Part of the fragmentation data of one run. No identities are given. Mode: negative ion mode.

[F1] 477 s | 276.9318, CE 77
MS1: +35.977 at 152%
50.1723[15];174.6417[16];214.9142[28];258.9223[100];276.9315[56]

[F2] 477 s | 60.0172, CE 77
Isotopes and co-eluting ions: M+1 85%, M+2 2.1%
60.0173[100]

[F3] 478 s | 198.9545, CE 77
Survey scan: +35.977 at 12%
52.9342[12];62.9705[11];180.9446[40];198.9551[100]

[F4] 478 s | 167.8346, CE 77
49.9650[9];64.0495[8];132.8681[27];148.0893[8];167.8347[100]

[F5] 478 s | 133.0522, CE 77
77.9886[5];133.0523[100]

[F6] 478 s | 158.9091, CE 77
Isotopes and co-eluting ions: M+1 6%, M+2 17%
61.9885[100];66.9607[4];97.0662[6];99.9257[7];114.9206[5];116.9291[12];158.9089[44]

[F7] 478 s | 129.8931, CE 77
56.5781[4];61.4786[5];89.3781[5];104.0510[4];129.8931[100]

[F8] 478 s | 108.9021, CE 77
51.9931[29];56.9609[31];67.0845[34];108.9022[100]

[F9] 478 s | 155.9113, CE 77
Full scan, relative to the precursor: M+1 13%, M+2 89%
61.9885[100];155.9114[48]

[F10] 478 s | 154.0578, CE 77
40.3522[6];47.9995[100];95.1389[6];104.5176[5]

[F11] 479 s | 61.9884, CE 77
45.9935[7];61.9885[100]

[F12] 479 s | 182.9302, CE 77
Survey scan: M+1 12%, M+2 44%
61.9885[100];182.9304[25]

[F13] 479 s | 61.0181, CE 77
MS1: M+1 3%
61.0181[100]

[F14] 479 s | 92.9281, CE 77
64.5675[4];92.9282[100]

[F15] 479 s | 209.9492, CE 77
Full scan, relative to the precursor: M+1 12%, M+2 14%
61.9884[100];209.9492[23]

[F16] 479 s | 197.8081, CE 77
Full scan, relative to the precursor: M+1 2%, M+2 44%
160.8425[34];162.8393[100];197.8083[43]

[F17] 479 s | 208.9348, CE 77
53.8005[10];61.9884[100]

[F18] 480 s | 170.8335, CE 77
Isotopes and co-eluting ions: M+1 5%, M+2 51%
51.9890[1];127.0766[1];136.0739[1];137.9445[1];170.8335[100]

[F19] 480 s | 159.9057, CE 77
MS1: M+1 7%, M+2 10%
61.9885[100];159.9055[36]

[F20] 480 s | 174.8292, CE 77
45.0077[4];59.0142[4];77.8998[3];81.1027[4];174.8280[100]

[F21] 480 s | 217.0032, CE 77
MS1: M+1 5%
59.0139[100];174.9926[23];217.0037[6]

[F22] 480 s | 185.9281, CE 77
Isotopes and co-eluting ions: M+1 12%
61.9884[100];62.9856[5];125.0696[6];125.0973[5];169.0593[7];185.9285[18]

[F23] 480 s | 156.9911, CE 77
59.0139[100];61.9884[58]

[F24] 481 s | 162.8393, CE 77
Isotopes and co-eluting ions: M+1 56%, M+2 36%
72.5506[1];90.7448[1];162.8398[100]

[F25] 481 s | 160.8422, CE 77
51.6171[2];53.2301[2];59.3596[2];61.9885[3];71.6090[2];92.1234[2];102.1796[2];156.7125[2];160.8424[100]

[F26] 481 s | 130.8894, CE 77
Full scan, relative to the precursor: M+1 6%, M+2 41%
50.0784[6];61.9886[14];87.0454[26];130.8894[100]

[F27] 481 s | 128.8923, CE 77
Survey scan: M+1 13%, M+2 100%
53.6240[8];53.9394[9];61.2458[8];77.6021[7];104.2498[9];128.8923[100]

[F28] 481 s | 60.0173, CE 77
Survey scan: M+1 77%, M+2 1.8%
60.0173[100]

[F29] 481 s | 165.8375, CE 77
42.5789[14];68.2267[12];90.6749[11];165.8373[100]

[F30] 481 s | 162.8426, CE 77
40.6701[4];61.9885[5];92.1452[4];162.8396[100]

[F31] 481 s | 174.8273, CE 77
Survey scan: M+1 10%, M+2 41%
51.2102[8];172.5703[7];174.8284[100]

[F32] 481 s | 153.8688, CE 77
42.9416[6];47.9995[100];50.9625[6];153.8694[49]

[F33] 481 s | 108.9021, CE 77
47.8342[31];50.1070[29];51.8911[27];67.0302[31];69.5522[33];101.6661[29];105.2558[34];108.9023[100]

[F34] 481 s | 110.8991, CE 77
41.9986[100];69.8101[10];101.1559[10];110.8995[30]

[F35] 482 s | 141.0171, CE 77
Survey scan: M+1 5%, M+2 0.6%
59.0139[100]

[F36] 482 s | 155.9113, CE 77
40.9918[73];42.5862[73];44.3301[69];52.7261[71];53.6734[72];62.5943[90];67.4658[74];74.1485[100];84.3122[76]

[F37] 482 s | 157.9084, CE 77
51.5294[11];59.0140[100];60.0173[100];95.5002[13]

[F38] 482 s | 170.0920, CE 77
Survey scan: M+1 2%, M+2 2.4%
72.0091[54];109.0755[13];153.0655[100];170.0927[57]

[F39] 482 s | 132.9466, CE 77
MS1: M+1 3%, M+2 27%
59.0141[100];66.0686[16];103.0985[18]

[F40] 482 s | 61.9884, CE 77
45.9935[7];61.9885[100]

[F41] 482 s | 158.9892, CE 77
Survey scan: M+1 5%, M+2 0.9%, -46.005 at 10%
59.0139[100];61.0182[6]

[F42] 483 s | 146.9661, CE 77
42.8464[91];45.8456[90];48.4076[100];86.1778[98]

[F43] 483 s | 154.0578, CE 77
47.9995[100];61.3713[7];75.6252[5]

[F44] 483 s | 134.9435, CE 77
41.9197[26];59.0141[77];92.0257[100]

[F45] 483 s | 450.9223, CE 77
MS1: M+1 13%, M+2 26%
59.0139[100];156.9912[32]

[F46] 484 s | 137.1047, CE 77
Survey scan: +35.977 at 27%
46.9444[6];48.9551[6];61.0212[5];93.0349[7];137.1047[100]

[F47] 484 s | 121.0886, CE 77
43.2396[7];73.2046[6];105.7020[7];121.0887[100]

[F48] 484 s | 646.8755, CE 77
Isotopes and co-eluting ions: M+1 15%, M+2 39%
156.9911[100]

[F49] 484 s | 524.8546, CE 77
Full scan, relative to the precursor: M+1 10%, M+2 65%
59.0140[65];76.0987[13];132.9469[100];156.9910[18]

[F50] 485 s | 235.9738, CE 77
58.9090[13];59.0141[100];120.8871[14];147.8560[13];219.0003[13]

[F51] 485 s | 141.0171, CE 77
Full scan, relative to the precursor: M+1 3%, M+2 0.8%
59.0139[100]

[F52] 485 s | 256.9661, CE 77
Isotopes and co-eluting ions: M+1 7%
59.0139[100];61.7261[5]

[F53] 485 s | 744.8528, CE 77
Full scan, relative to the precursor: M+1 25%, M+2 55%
156.9911[100]

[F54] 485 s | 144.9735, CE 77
44.9982[100];59.0141[46];70.0654[13];101.0613[24]

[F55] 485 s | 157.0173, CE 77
59.0139[100]

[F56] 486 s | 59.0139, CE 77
57.9970[26];58.6655[27];59.0139[100]

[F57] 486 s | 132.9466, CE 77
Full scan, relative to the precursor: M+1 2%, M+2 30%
42.9052[9];59.0139[100];62.9664[10];68.9805[9];97.9389[9]

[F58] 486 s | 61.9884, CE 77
45.9935[9];61.9885[100]

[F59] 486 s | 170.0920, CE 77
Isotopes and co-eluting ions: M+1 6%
63.0278[14];72.0095[33];88.0911[12];153.0656[100];170.0921[48]

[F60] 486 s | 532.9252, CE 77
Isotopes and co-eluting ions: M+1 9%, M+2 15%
59.0138[100];141.0172[89];202.2400[14];324.1253[14]

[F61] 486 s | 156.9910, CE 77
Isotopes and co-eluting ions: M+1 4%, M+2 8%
59.0140[100]

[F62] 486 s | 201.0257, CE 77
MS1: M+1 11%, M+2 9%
59.0139[100];157.0362[9];201.0255[7]

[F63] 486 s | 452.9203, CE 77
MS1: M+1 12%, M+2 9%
58.0069[12];59.0139[100];60.0173[24];61.9885[45];62.9047[10];139.1851[11];156.9914[15]

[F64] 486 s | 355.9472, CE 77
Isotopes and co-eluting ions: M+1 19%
59.0140[100];60.0173[31];61.9886[58];73.8213[13];172.5723[12];266.6876[13]

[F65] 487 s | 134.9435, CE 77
59.0141[100];92.0257[56];108.0874[22]

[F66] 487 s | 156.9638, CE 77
59.0139[100]

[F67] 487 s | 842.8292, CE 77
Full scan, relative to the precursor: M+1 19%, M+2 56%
156.9911[100];254.9679[4]

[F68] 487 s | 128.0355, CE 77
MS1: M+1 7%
43.3826[6];128.0356[100]

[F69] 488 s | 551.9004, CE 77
59.0139[100];156.9916[23];158.9899[21];380.9506[17]

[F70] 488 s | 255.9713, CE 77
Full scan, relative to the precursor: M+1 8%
59.0139[100];60.0173[55];70.0833[12]

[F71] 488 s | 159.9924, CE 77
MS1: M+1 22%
49.9143[11];59.0139[58];60.0172[53];61.9885[100];105.8486[9]

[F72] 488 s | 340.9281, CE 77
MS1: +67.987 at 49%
55.1179[21];59.0139[100];96.4609[21];140.9604[19];174.3495[19];187.4177[21];191.4583[21];191.4826[20]

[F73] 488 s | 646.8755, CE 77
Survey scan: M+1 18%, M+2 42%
156.9910[100]

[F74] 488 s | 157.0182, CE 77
59.0139[100]

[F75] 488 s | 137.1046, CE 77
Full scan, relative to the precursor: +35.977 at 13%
59.1371[5];62.7121[5];75.9556[5];137.1047[100]

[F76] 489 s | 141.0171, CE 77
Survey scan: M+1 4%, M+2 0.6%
59.0139[100]

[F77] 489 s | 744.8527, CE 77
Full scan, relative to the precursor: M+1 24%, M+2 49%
156.9911[100]

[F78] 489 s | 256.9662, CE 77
59.0139[100];61.0179[5];164.2808[4]

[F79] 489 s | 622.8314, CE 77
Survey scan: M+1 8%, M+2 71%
74.7160[15];130.0436[13];132.9466[100];152.7171[17];165.0991[13];215.6275[15]

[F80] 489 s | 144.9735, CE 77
44.9983[100];59.0140[60];94.9394[21];94.9706[17]

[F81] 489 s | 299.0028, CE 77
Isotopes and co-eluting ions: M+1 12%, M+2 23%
52.5771[13];59.0138[100];59.6784[14];65.6730[14];65.7344[14];90.2911[13];117.1639[14];201.0259[73];223.1832[14]

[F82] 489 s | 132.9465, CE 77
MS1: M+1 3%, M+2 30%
59.0138[100];59.4167[21];61.8207[16];70.7264[15];95.8318[16];125.1682[18]

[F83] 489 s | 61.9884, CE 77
45.9935[8];61.9885[100]

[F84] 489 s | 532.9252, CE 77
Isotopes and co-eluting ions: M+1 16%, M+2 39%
59.0139[93];106.8636[18];141.0181[100];191.0547[17];237.8128[17];486.1476[19]

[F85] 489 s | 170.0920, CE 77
72.0095[53];145.9270[18];153.0660[100];170.0923[53]

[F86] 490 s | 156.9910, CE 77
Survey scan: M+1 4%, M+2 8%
59.0139[100]

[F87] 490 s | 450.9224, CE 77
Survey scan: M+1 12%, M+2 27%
59.0139[100];156.9912[30]

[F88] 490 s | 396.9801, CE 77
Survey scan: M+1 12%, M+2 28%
59.0141[100];66.2441[24];201.0260[82];247.8132[24]

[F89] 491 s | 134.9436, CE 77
41.0359[78];57.9821[75];59.0139[65];61.0841[70];81.1158[83];92.0258[100];116.9295[73]

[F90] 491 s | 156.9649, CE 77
59.0139[100]

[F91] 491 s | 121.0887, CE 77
49.2293[6];59.4065[7];71.2757[7];109.6361[7];121.0887[100]

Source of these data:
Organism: Escherichia coli
Instrument: Thermo Orbitrap Exploris 240
Time: 0 h
Material: bacterial cell pellet
Treatment: untreated growth control
Strain: clinical isolate
Dataset: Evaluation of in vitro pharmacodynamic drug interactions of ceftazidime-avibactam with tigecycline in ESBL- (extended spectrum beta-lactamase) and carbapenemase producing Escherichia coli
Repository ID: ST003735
